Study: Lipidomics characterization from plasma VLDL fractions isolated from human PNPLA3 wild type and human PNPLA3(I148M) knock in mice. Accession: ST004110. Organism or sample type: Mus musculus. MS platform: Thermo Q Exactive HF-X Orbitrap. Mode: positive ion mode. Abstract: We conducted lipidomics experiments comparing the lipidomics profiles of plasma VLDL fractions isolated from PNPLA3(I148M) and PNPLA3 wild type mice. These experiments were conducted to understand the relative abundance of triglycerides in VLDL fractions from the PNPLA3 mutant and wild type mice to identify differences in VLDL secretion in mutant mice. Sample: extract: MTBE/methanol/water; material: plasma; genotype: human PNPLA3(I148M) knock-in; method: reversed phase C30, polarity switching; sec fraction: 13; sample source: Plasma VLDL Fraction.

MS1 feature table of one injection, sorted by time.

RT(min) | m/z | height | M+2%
24.21 | 667.6631 | 1.9e5 | -
24.21 | 357.1518 | 1.6e5 | -
24.21 | 938.0103 | 1.6e5 | -
24.21 | 409.3718 | 1.5e5 | -
24.21 | 272.1858 | 1.5e5 | -
24.21 | 577.5707 | 1.4e5 | -
24.21 | 364.3052 | 1.4e5 | -
24.21 | 549.4819 | 1.3e5 | -
24.21 | 211.1441 | 1.3e5 | -
24.23 | 329.1571 | 2.0e5 | -
24.23 | 740.7014 | 1.9e5 | -
24.23 | 294.2280 | 1.7e5 | -
24.23 | 341.2301 | 1.5e5 | -
24.23 | 353.2299 | 1.4e5 | -
24.24 | 210.0986 | 2.1e5 | -
24.24 | 1072.0631 | 1.9e5 | -
24.24 | 339.1776 | 1.8e5 | -
24.24 | 332.1489 | 1.8e5 | -
24.24 | 204.1240 | 1.8e5 | -
24.24 | 522.5084 | 1.6e5 | -
24.24 | 338.2177 | 1.5e5 | -
24.24 | 365.1551 | 1.5e5 | -
24.24 | 273.1312 | 1.3e5 | -
24.25 | 272.1549 | 3.5e5 | -
24.25 | 757.6932 | 2.3e5 | -
24.25 | 452.3583 | 1.8e5 | -
24.25 | 293.1972 | 1.7e5 | -
24.25 | 278.1602 | 1.5e5 | -
24.25 | 714.6600 | 1.5e5 | -
24.25 | 270.1560 | 1.5e5 | -
24.27 | 225.2074 | 1.3e5 | -
24.28 | 547.2894 | 1.6e5 | -
24.30 | 278.2691 | 1.7e5 | -
24.31 | 275.1467 | 1.7e5 | -
24.31 | 267.1436 | 1.7e5 | -
24.31 | 293.2089 | 1.5e5 | -
24.33 | 726.6117 | 3.7e5 | -
24.33 | 212.1759 | 2.3e5 | -
24.33 | 339.2140 | 1.8e5 | -
24.33 | 830.7107 | 1.8e5 | -
24.33 | 798.7214 | 1.4e5 | -
24.33 | 354.2852 | 1.3e5 | -
24.33 | 242.1247 | 1.3e5 | -
24.34 | 1013.9962 | 1.6e5 | -
24.34 | 279.1576 | 1.5e5 | -
24.36 | 719.6507 | 2.3e5 | -
24.36 | 432.2807 | 2.0e5 | -
24.36 | 537.5063 | 1.4e5 | -
24.37 | 1100.0947 | 1.8e5 | -
24.37 | 252.1814 | 1.8e5 | -
24.37 | 264.1811 | 1.4e5 | -
24.39 | 255.1451 | 1.8e5 | -
24.39 | 261.1962 | 1.7e5 | -
24.39 | 407.3353 | 1.5e5 | -
24.39 | 361.2331 | 1.3e5 | -
24.40 | 766.7178 | 2.8e5 | -
24.40 | 323.1827 | 2.1e5 | -
24.40 | 224.9415 | 1.9e5 | -
24.40 | 524.3677 | 1.7e5 | -
24.40 | 791.6905 | 1.5e5 | -
24.41 | 321.2645 | 1.8e5 | -
24.41 | 859.7617 | 1.8e5 | -
24.41 | 224.1502 | 1.8e5 | -
24.41 | 216.1597 | 1.6e5 | -
24.41 | 270.1561 | 1.5e5 | -
24.41 | 303.2542 | 1.2e5 | -
24.43 | 989.8630 | 2.9e5 | -
24.43 | 311.2559 | 2.2e5 | -
24.43 | 293.1723 | 1.6e5 | -
24.43 | 238.1915 | 1.3e5 | -
24.45 | 743.6782 | 2.1e5 | -
24.45 | 469.3934 | 2.1e5 | -
24.45 | 325.2599 | 1.7e5 | -
24.45 | 453.3983 | 1.6e5 | -
24.45 | 591.5655 | 1.4e5 | -
24.45 | 281.1723 | 1.3e5 | -
24.46 | 725.6885 | 1.9e5 | -
24.46 | 273.1313 | 1.5e5 | -
24.46 | 228.1458 | 1.5e5 | -
24.46 | 1071.9405 | 1.5e5 | -
24.46 | 444.1869 | 1.4e5 | -
24.48 | 313.9963 | 1.9e5 | -
24.48 | 254.1611 | 1.6e5 | -
24.48 | 577.5700 | 1.5e5 | -
24.48 | 522.5092 | 1.5e5 | -
24.48 | 509.4748 | 1.5e5 | -
24.48 | 969.8896 | 1.3e5 | -
24.49 | 770.6899 | 3.4e5 | -
24.49 | 751.6332 | 2.5e5 | -
24.49 | 496.3852 | 1.6e5 | -
24.49 | 694.6907 | 1.5e5 | -
24.50 | 1098.0893 | 4.0e5 | -
24.50 | 320.2559 | 2.0e5 | -
24.50 | 453.3257 | 1.9e5 | -
24.50 | 229.1049 | 1.6e5 | -
24.52 | 420.3322 | 1.6e5 | -
24.52 | 257.1146 | 1.6e5 | -
24.52 | 367.1711 | 1.4e5 | -
24.53 | 667.6628 | 1.9e5 | -
24.53 | 251.1254 | 1.7e5 | -
24.53 | 335.2190 | 1.4e5 | -
24.53 | 211.0967 | 1.3e5 | -
24.55 | 266.2228 | 1.6e5 | -
24.55 | 309.1673 | 1.3e5 | -
24.56 | 311.2078 | 1.4e5 | -
24.56 | 293.1970 | 1.3e5 | -
24.56 | 297.1921 | 1.3e5 | -
24.58 | 265.1271 | 2.7e5 | -
24.58 | 351.3300 | 2.6e5 | -
24.58 | 477.4785 | 1.8e5 | -
24.59 | 600.4681 | 1.8e5 | -
24.59 | 351.2139 | 1.8e5 | -
24.59 | 252.1453 | 1.3e5 | -
24.59 | 561.5721 | 1.3e5 | -
24.61 | 743.6781 | 2.1e5 | -
24.61 | 235.1177 | 1.8e5 | -
24.61 | 242.1249 | 1.8e5 | -
24.61 | 419.3153 | 1.7e5 | -
24.61 | 210.1044 | 1.5e5 | -
24.61 | 361.2330 | 1.4e5 | -
24.62 | 705.5913 | 2.5e5 | -
24.62 | 990.8666 | 1.9e5 | -
24.62 | 293.2088 | 1.6e5 | -
24.62 | 815.7175 | 1.6e5 | -
24.62 | 757.6934 | 1.6e5 | -
24.62 | 537.5058 | 1.6e5 | -
24.62 | 216.1595 | 1.4e5 | -
24.64 | 680.5791 | 4.0e5 | -
24.64 | 444.3238 | 2.4e5 | -
24.64 | 549.5387 | 2.0e5 | -
24.64 | 658.5108 | 1.8e5 | -
24.64 | 222.1714 | 1.5e5 | -
24.64 | 798.7211 | 1.5e5 | -
24.64 | 270.1559 | 1.4e5 | -
24.65 | 546.2857 | 4.3e5 | -
24.65 | 965.0383 | 3.6e5 | -
24.65 | 365.1361 | 2.8e5 | -
24.65 | 1022.1034 | 2.6e5 | -
24.65 | 432.2385 | 2.4e5 | -
24.65 | 686.4398 | 2.0e5 | -
24.65 | 938.0087 | 1.6e5 | -
24.65 | 243.0194 | 1.6e5 | -
24.65 | 341.2299 | 1.4e5 | -
24.65 | 243.0914 | 1.4e5 | -
24.65 | 476.3067 | 1.4e5 | -
24.67 | 313.1984 | 2.2e5 | -
24.67 | 277.2022 | 1.7e5 | -
24.67 | 440.3140 | 1.7e5 | -
24.67 | 263.1115 | 1.3e5 | -
24.68 | 573.9009 | 1.8e5 | -
24.68 | 258.1562 | 1.7e5 | -
24.68 | 272.1857 | 1.5e5 | -
24.68 | 466.3762 | 1.5e5 | -
24.68 | 791.6907 | 1.4e5 | -
24.70 | 240.1707 | 2.2e5 | -
24.70 | 357.1520 | 1.6e5 | -
24.70 | 240.1531 | 1.5e5 | -
24.70 | 730.6589 | 1.4e5 | -
24.70 | 349.2346 | 1.2e5 | -
24.71 | 393.3205 | 4.0e5 | -
24.71 | 1050.1348 | 2.8e5 | -
24.71 | 638.6279 | 1.7e5 | -
24.71 | 224.1501 | 1.6e5 | -
24.72 | 332.1490 | 1.7e5 | -
24.72 | 295.1514 | 1.7e5 | -
24.72 | 212.1396 | 1.5e5 | -
24.72 | 739.7041 | 1.3e5 | -
24.74 | 265.0908 | 3.8e5 | -
24.74 | 1072.0634 | 2.0e5 | -
24.75 | 321.1666 | 1.6e5 | -
24.75 | 229.1049 | 1.6e5 | -
24.75 | 407.3346 | 1.5e5 | -
24.77 | 1183.1874 | 1.4e5 | -
24.77 | 593.5688 | 1.3e5 | -
24.78 | 429.3189 | 1.6e5 | -
24.78 | 365.1551 | 1.6e5 | -
24.78 | 321.2646 | 1.5e5 | -
24.78 | 270.1560 | 1.5e5 | -
24.78 | 420.3321 | 1.4e5 | -
24.80 | 235.1179 | 1.7e5 | -
24.80 | 591.5654 | 1.7e5 | -
24.80 | 323.2190 | 1.5e5 | -
24.81 | 547.2890 | 1.8e5 | -
24.81 | 216.1596 | 1.5e5 | -
24.83 | 725.6884 | 2.1e5 | -
24.83 | 228.1457 | 1.9e5 | -
24.83 | 224.9404 | 1.8e5 | -
24.83 | 522.5090 | 1.6e5 | -
24.83 | 1078.1661 | 1.5e5 | -
24.83 | 723.6402 | 1.4e5 | -
24.84 | 1049.1316 | 2.9e5 | -
24.84 | 469.3936 | 1.8e5 | -
24.84 | 216.1458 | 1.7e5 | -
24.84 | 341.2297 | 1.4e5 | -
24.86 | 384.3473 | 2.0e5 | -
24.86 | 1100.0956 | 1.7e5 | -
24.86 | 276.1569 | 1.5e5 | -
24.86 | 233.1010 | 1.4e5 | -
24.87 | 248.1354 | 2.7e5 | -
24.89 | 269.0647 | 3.9e5 | -
24.89 | 453.3983 | 1.7e5 | -
24.89 | 496.3846 | 1.6e5 | -
24.89 | 267.1437 | 1.6e5 | -
24.89 | 1013.9963 | 1.5e5 | -
24.89 | 214.2166 | 1.3e5 | -
24.90 | 1071.0613 | 4.0e5 | -
24.90 | 573.9010 | 2.4e5 | -
24.90 | 432.2808 | 2.2e5 | -
24.90 | 669.6293 | 2.1e5 | -
24.90 | 757.6933 | 1.7e5 | -
24.90 | 224.1502 | 1.7e5 | -
24.90 | 509.4749 | 1.7e5 | -
24.90 | 224.1587 | 1.6e5 | -
24.90 | 302.2339 | 1.4e5 | -
24.91 | 327.1778 | 2.0e5 | -
24.91 | 335.2191 | 1.5e5 | -
24.93 | 341.1118 | 2.8e5 | -
24.93 | 1155.1562 | 2.5e5 | -
24.93 | 533.5412 | 2.1e5 | -
24.93 | 278.1602 | 1.8e5 | -
24.93 | 477.4783 | 1.7e5 | -
24.93 | 339.2504 | 1.4e5 | -
24.93 | 371.1022 | 1.3e5 | -
24.94 | 222.1349 | 1.8e5 | -
24.94 | 353.2297 | 1.6e5 | -
24.94 | 309.1536 | 1.6e5 | -
24.94 | 293.1722 | 1.5e5 | -
24.94 | 332.1490 | 1.3e5 | -
24.96 | 360.3238 | 2.1e5 | -
24.96 | 537.5061 | 1.4e5 | -
24.97 | 227.1003 | 3.8e5 | -
24.97 | 264.1812 | 2.0e5 | -
24.97 | 257.1360 | 1.8e5 | -
24.97 | 1128.1256 | 1.7e5 | -
24.97 | 240.1531 | 1.6e5 | -
24.97 | 228.1457 | 1.6e5 | -
24.99 | 224.9424 | 2.1e5 | -
24.99 | 452.3582 | 2.0e5 | -
25.02 | 231.1202 | 2.8e5 | -
25.02 | 453.3254 | 1.9e5 | -
25.02 | 263.0816 | 1.8e5 | -
25.02 | 235.1916 | 1.7e5 | -
25.02 | 272.1858 | 1.6e5 | -
25.02 | 225.2075 | 1.5e5 | -
25.02 | 252.1453 | 1.4e5 | -
25.03 | 261.1963 | 2.0e5 | -
25.03 | 378.3211 | 1.7e5 | -
25.03 | 571.4619 | 1.5e5 | -
25.03 | 296.2077 | 1.1e5 | -
25.05 | 283.2245 | 3.3e5 | -
25.05 | 1077.1628 | 2.5e5 | -
25.05 | 271.1765 | 1.8e5 | -
25.05 | 667.6629 | 1.8e5 | -
25.05 | 577.5700 | 1.7e5 | -
25.05 | 229.1914 | 1.6e5 | -
25.05 | 214.1803 | 1.5e5 | -
25.05 | 494.4774 | 1.4e5 | -
25.06 | 415.2115 | 3.4e5 | -
25.06 | 512.3014 | 3.3e5 | -
25.06 | 340.3324 | 2.3e5 | -
25.06 | 1100.0936 | 2.2e5 | -
25.06 | 286.2377 | 2.2e5 | -
25.06 | 547.2893 | 1.9e5 | -
25.06 | 278.2691 | 1.8e5 | -
25.06 | 714.6595 | 1.6e5 | -
25.06 | 216.1596 | 1.5e5 | -
25.06 | 669.6284 | 1.5e5 | -
25.06 | 276.1569 | 1.4e5 | -
25.06 | 591.5656 | 1.4e5 | -
25.06 | 357.1523 | 1.4e5 | -
25.07 | 309.1305 | 2.2e5 | -
25.07 | 235.1179 | 1.9e5 | -
25.07 | 281.2337 | 1.4e5 | -
25.07 | 310.1123 | 1.3e5 | -
25.09 | 409.3122 | 4.1e5 | -
25.09 | 740.7014 | 2.1e5 | -
25.09 | 259.1518 | 1.8e5 | -
25.09 | 830.7106 | 1.7e5 | -
25.09 | 815.7178 | 1.6e5 | -
25.09 | 278.1601 | 1.4e5 | -
25.10 | 224.9400 | 1.7e5 | -
25.10 | 316.1730 | 1.3e5 | -
25.12 | 261.2424 | 1.9e5 | -
25.12 | 257.1362 | 1.5e5 | -
25.12 | 689.6444 | 1.4e5 | -
25.12 | 723.6407 | 1.3e5 | -
25.13 | 668.6184 | 2.1e5 | -
25.13 | 725.6882 | 1.8e5 | -
25.13 | 1182.1854 | 1.7e5 | -
25.15 | 1154.1533 | 2.6e5 | -
25.15 | 246.1204 | 2.2e5 | -
25.15 | 214.2167 | 1.6e5 | -
25.15 | 716.6320 | 1.2e5 | -
25.16 | 686.4401 | 2.0e5 | -
25.16 | 638.6277 | 1.8e5 | -
25.16 | 743.6780 | 1.5e5 | -
25.16 | 674.6202 | 1.4e5 | -
25.18 | 814.7154 | 3.0e5 | -
25.18 | 419.3152 | 1.9e5 | -
25.18 | 205.1085 | 1.5e5 | -
25.19 | 735.6385 | 2.0e5 | -
25.19 | 408.3327 | 1.6e5 | -
25.19 | 938.0090 | 1.6e5 | -
25.19 | 414.2701 | 1.4e5 | -
25.21 | 301.1264 | 2.2e5 | -
25.21 | 563.5341 | 1.8e5 | -
25.21 | 210.0851 | 1.7e5 | -
25.21 | 263.0817 | 1.6e5 | -
25.21 | 496.3851 | 1.6e5 | -
25.21 | 351.2141 | 1.5e5 | -
25.22 | 477.4785 | 1.6e5 | -
25.23 | 421.3520 | 1.7e5 | -
25.23 | 453.3984 | 1.6e5 | -
25.23 | 549.4821 | 1.4e5 | -
25.23 | 263.1117 | 1.4e5 | -
25.23 | 752.6368 | 1.2e5 | -
25.25 | 466.3765 | 1.6e5 | -
25.26 | 218.1082 | 2.2e5 | -
25.26 | 658.5109 | 1.7e5 | -
25.28 | 219.1452 | 2.4e5 | -
25.28 | 320.2561 | 1.4e5 | -
25.29 | 257.1146 | 2.6e5 | -
25.29 | 270.1426 | 2.4e5 | -
25.29 | 425.2874 | 2.2e5 | -
25.31 | 263.1252 | 4.3e5 | -
25.31 | 309.2282 | 3.4e5 | -
25.31 | 369.2978 | 2.9e5 | -
25.31 | 241.0697 | 2.6e5 | -
25.31 | 281.1596 | 2.5e5 | -
25.31 | 275.1467 | 2.3e5 | -
25.31 | 204.1242 | 1.9e5 | -
25.31 | 278.1606 | 1.8e5 | -
25.31 | 343.2459 | 1.8e5 | -
25.31 | 273.1313 | 1.7e5 | -
25.32 | 240.1083 | 4.2e5 | -
25.32 | 282.1176 | 3.8e5 | -
25.32 | 385.2927 | 3.7e5 | -
25.32 | 276.1569 | 3.2e5 | -
25.32 | 331.2093 | 3.0e5 | -
25.32 | 271.1766 | 2.8e5 | -
25.32 | 293.2700 | 2.6e5 | -
25.32 | 243.0915 | 2.4e5 | -
25.32 | 429.3193 | 2.3e5 | -
25.32 | 259.1520 | 2.2e5 | -
25.32 | 212.1759 | 2.2e5 | -
25.32 | 294.1555 | 2.1e5 | -
25.32 | 487.3609 | 1.6e5 | -
25.32 | 257.0706 | 1.6e5 | -
25.34 | 218.1264 | 3.2e5 | -
25.34 | 413.3237 | 2.6e5 | -
25.34 | 343.2344 | 2.6e5 | -
25.34 | 277.0695 | 2.2e5 | -
25.34 | 316.1733 | 2.2e5 | -
25.34 | 369.2612 | 1.9e5 | -
25.35 | 231.1352 | 4.2e5 | -
25.35 | 392.9942 | 4.2e5 | -
25.35 | 243.1454 | 4.1e5 | -
25.35 | 295.2132 | 4.0e5 | -
25.35 | 219.1607 | 3.6e5 | -
25.35 | 267.1446 | 3.6e5 | -
25.35 | 293.1974 | 3.2e5 | -
25.35 | 387.2109 | 3.1e5 | -
25.35 | 267.1567 | 3.0e5 | -
25.35 | 307.1765 | 3.0e5 | -
25.35 | 296.1334 | 3.0e5 | -
25.35 | 457.2776 | 2.9e5 | -
25.35 | 282.1924 | 2.8e5 | -
25.35 | 322.1621 | 2.6e5 | -
25.35 | 247.0780 | 2.6e5 | -
25.35 | 263.2232 | 2.2e5 | -
25.35 | 311.2442 | 2.0e5 | -
25.37 | 258.1563 | 4.3e5 | -
25.37 | 254.1243 | 4.2e5 | -
25.37 | 233.0787 | 4.2e5 | -
25.37 | 280.1766 | 4.0e5 | -
25.37 | 372.1991 | 3.9e5 | -
25.37 | 295.1509 | 3.9e5 | -
25.37 | 307.1502 | 3.9e5 | -
25.37 | 220.9348 | 3.9e5 | -
25.37 | 277.1661 | 3.7e5 | -
25.37 | 236.1507 | 3.7e5 | -
25.37 | 354.1878 | 3.6e5 | -
25.37 | 262.1297 | 3.6e5 | -
25.37 | 347.2189 | 3.5e5 | -
25.37 | 261.1711 | 3.5e5 | -
25.37 | 249.2075 | 3.5e5 | -
25.37 | 266.1239 | 3.3e5 | -
25.37 | 249.1340 | 3.2e5 | -
25.37 | 381.2244 | 3.2e5 | -
25.37 | 399.2102 | 3.2e5 | -
25.37 | 276.1456 | 3.1e5 | -
25.37 | 324.1778 | 3.1e5 | -
25.37 | 212.1146 | 3.1e5 | -
25.37 | 250.1665 | 3.1e5 | -
25.37 | 283.1514 | 3.0e5 | -
25.37 | 365.2295 | 3.0e5 | -
25.37 | 210.1603 | 2.9e5 | -
25.37 | 305.1572 | 2.9e5 | -
25.37 | 233.1398 | 2.8e5 | -
25.37 | 359.2918 | 2.8e5 | -
